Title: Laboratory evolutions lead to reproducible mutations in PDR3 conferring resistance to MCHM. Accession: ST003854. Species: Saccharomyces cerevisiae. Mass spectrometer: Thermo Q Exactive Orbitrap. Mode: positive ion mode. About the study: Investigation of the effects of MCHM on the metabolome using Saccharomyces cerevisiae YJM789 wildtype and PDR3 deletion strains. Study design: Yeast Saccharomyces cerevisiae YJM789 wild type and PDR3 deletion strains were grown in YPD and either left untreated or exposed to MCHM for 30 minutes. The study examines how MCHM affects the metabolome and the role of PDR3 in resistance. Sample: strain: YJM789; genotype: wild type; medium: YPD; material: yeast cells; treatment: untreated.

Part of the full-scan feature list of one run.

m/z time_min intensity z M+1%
150.059 1.52 1.5e8 1 5
117.074 1.52 2.2e7 1 7
133.032 1.52 1.7e7 - -
158.093 1.52 1.0e7 1 6
74.097 1.52 5.2e6 - -
213.124 1.52 4.2e6 - -
176.092 1.52 2.8e6 - -
104.053 1.52 2.3e6 - -
118.087 1.53 5.7e8 1 0
119.090 1.53 3.3e7 1 2
146.093 1.53 6.5e6 1 4
225.970 1.53 3.7e6 - -
191.983 1.53 3.1e6 - -
73.085 1.53 2.9e6 - -
288.192 1.53 2.3e6 - -
385.245 1.53 2.0e6 1 23
130.087 1.55 1.6e7 1 6
162.076 1.55 1.0e7 - -
132.113 1.55 6.3e6 - -
159.113 1.55 4.7e6 - -
193.998 1.55 4.1e6 - -
221.092 1.55 3.7e6 1 12
187.108 1.55 3.0e6 - -
167.093 1.55 2.1e6 - -
215.139 1.56 6.3e6 1 10
189.124 1.58 7.9e7 1 9
223.108 1.58 8.1e6 1 13
150.078 1.58 7.1e6 - -
274.176 1.58 4.9e6 - -
111.045 1.58 2.3e6 - -
265.035 1.59 8.3e6 1 9
348.997 1.59 3.3e6 - -
143.118 1.59 2.8e6 - -
116.082 1.59 2.5e6 - -
122.925 1.60 2.6e7 1 1
290.847 1.60 1.6e7 1 3
206.886 1.60 1.4e7 1 2
132.077 1.60 3.5e6 - -
374.809 1.60 3.1e6 1 5
458.770 1.60 2.8e6 1 7
274.873 1.60 2.1e6 - -
79.990 1.62 1.2e8 1 2
182.081 1.62 7.4e7 1 10
257.993 1.62 1.1e7 1 9
104.071 1.62 6.8e6 1 8
165.055 1.62 5.9e6 1 10
136.076 1.62 5.6e6 1 8
341.955 1.62 2.2e6 - -
270.193 1.63 2.4e6 1 15
129.066 1.63 2.2e6 - -
233.150 1.64 3.6e6 1 12
175.108 1.66 5.8e7 1 8
251.020 1.66 4.2e6 - -
90.054 1.66 3.8e6 - -
242.187 1.66 3.4e6 1 14
272.161 1.66 3.2e6 - -
539.319 1.66 2.3e6 - -
261.145 1.67 6.7e6 1 14
260.161 1.67 5.3e6 1 11
173.092 1.67 4.3e6 - -
129.103 1.67 3.4e6 - -
90.056 1.68 5.5e8 1 3
132.066 1.68 3.0e7 1 5
61.040 1.68 2.3e7 - -
145.109 1.68 1.2e7 - -
219.134 1.68 7.5e6 1 11
114.055 1.68 3.4e6 - -
131.082 1.70 1.3e7 1 5
213.077 1.70 7.4e6 1 11
102.128 1.70 6.4e6 - -
217.119 1.70 3.5e6 - -
91.053 1.70 2.8e6 - -
304.177 1.70 2.3e6 - -
256.177 1.71 1.6e7 1 10
187.108 1.71 8.2e6 1 9
247.129 1.71 7.5e6 1 10
304.151 1.71 6.3e6 1 13
62.061 1.71 4.3e6 - -
525.304 1.71 3.6e6 1 27
213.124 1.71 2.1e6 1 8
83.061 1.72 1.0e8 - -
235.119 1.72 2.1e7 1 12
246.145 1.72 9.1e6 1 11
343.198 1.72 6.1e6 1 16
254.161 1.74 9.0e7 1 12
257.101 1.74 3.5e6 1 10
276.143 1.74 2.0e6 - -
90.977 1.75 1.2e7 - -
226.952 1.75 1.2e7 - -
158.964 1.75 5.7e6 - -
134.019 1.75 4.1e6 - -
217.130 1.75 3.2e6 - -
132.003 1.75 3.1e6 - -
64.017 1.76 1.3e8 1 2
105.043 1.76 6.1e7 1 4
205.119 1.76 4.7e6 1 9
76.040 1.76 4.5e6 - -
161.092 1.76 4.0e6 1 7
239.103 1.76 3.6e6 - -
228.171 1.76 3.0e6 - -
317.182 1.76 2.3e6 - -
318.166 1.76 2.3e6 - -
233.113 1.78 4.5e6 1 9
144.982 1.78 2.3e6 - -
120.004 1.78 2.2e6 - -
260.161 1.78 2.2e6 - -
115.087 1.79 5.1e7 1 5
226.155 1.79 2.3e7 1 12
74.061 1.79 1.1e7 1 3
189.124 1.79 1.0e7 1 8
173.092 1.79 9.8e6 1 8
164.030 1.79 9.2e6 - -
211.106 1.79 5.5e6 - -
232.129 1.79 2.7e6 - -
383.042 1.79 2.5e6 - -
70.066 1.79 2.4e6 - -
120.066 1.80 2.3e8 1 5
76.040 1.80 1.1e8 1 2
102.056 1.80 1.8e7 1 4
192.025 1.80 1.7e7 1 5
117.066 1.80 5.1e6 - -
361.060 1.80 4.2e6 - -
56.050 1.80 2.1e6 - -
148.060 1.82 8.9e8 1 6
130.050 1.82 1.2e8 1 5
61.040 1.82 2.6e7 - -
84.045 1.82 1.3e7 1 3
171.077 1.82 7.9e6 1 7
203.103 1.82 3.6e6 - -
149.058 1.82 3.5e6 - -
400.219 1.82 3.2e6 1 23
436.217 1.82 2.0e6 - -
147.077 1.83 1.8e8 1 5
276.156 1.83 7.1e6 1 14
116.035 1.83 3.7e6 - -
123.056 1.83 3.1e6 - -
101.072 1.83 3.0e6 - -
129.066 1.83 2.6e6 - -
414.235 1.83 2.0e6 - -
175.108 1.84 4.9e6 1 7
191.103 1.84 4.8e6 - -
74.024 1.84 2.7e6 - -
614.351 1.84 2.4e6 - -
312.117 1.84 2.0e6 - -
134.045 1.86 2.1e8 1 4
308.091 1.86 1.1e8 1 10
255.098 1.86 3.6e7 1 12
290.135 1.86 1.7e7 1 12
330.073 1.86 8.1e6 1 12
88.040 1.86 6.4e6 - -
199.108 1.86 2.7e6 - -
612.336 1.86 1.9e6 - -
228.146 1.87 8.2e7 1 9
320.172 1.87 3.2e6 - -
61.040 1.88 3.2e7 - -
102.128 1.88 5.4e6 - -
246.145 1.88 3.0e6 - -
472.240 1.88 2.5e6 - -
189.087 1.90 9.0e6 1 7
315.166 1.90 7.9e6 1 13
244.129 1.90 6.5e6 1 10
315.203 1.90 2.2e6 - -
209.104 1.91 1.6e7 1 9
60.045 1.91 1.6e7 1 2
218.114 1.91 1.6e7 1 8
244.093 1.91 6.3e6 - -
219.098 1.91 5.9e6 1 8
232.129 1.91 2.5e6 - -
240.096 1.91 2.2e6 - -
337.148 1.91 2.1e6 - -
106.050 1.92 2.3e8 1 3
147.077 1.92 1.8e8 1 6
166.053 1.92 4.5e7 1 5
200.140 1.92 2.8e7 1 9
131.053 1.92 4.2e6 - -
191.103 1.92 4.1e6 - -
83.061 1.94 1.5e8 - -
64.017 1.94 3.2e7 - -
230.114 1.94 3.6e6 - -
292.166 1.94 2.3e6 - -
270.156 1.95 1.0e7 1 11
218.125 1.95 8.4e6 1 7
306.049 1.95 3.0e6 - -
301.151 1.95 2.5e6 1 12
586.320 1.95 2.1e6 - -
133.061 1.96 2.2e8 1 0
359.193 1.96 1.0e7 1 14
134.064 1.96 9.7e6 1 1
177.087 1.96 9.4e6 1 7
262.104 1.96 6.3e6 1 11
205.119 1.96 5.3e6 - -
87.056 1.96 4.6e6 - -
116.035 1.96 4.0e6 - -
556.310 1.96 3.7e6 1 26
578.292 1.96 3.6e6 1 25
214.130 1.98 1.1e8 1 8
190.119 1.98 2.2e6 - -
286.151 1.99 5.5e6 1 12
430.230 1.99 4.2e6 1 20
471.233 1.99 4.1e6 1 20
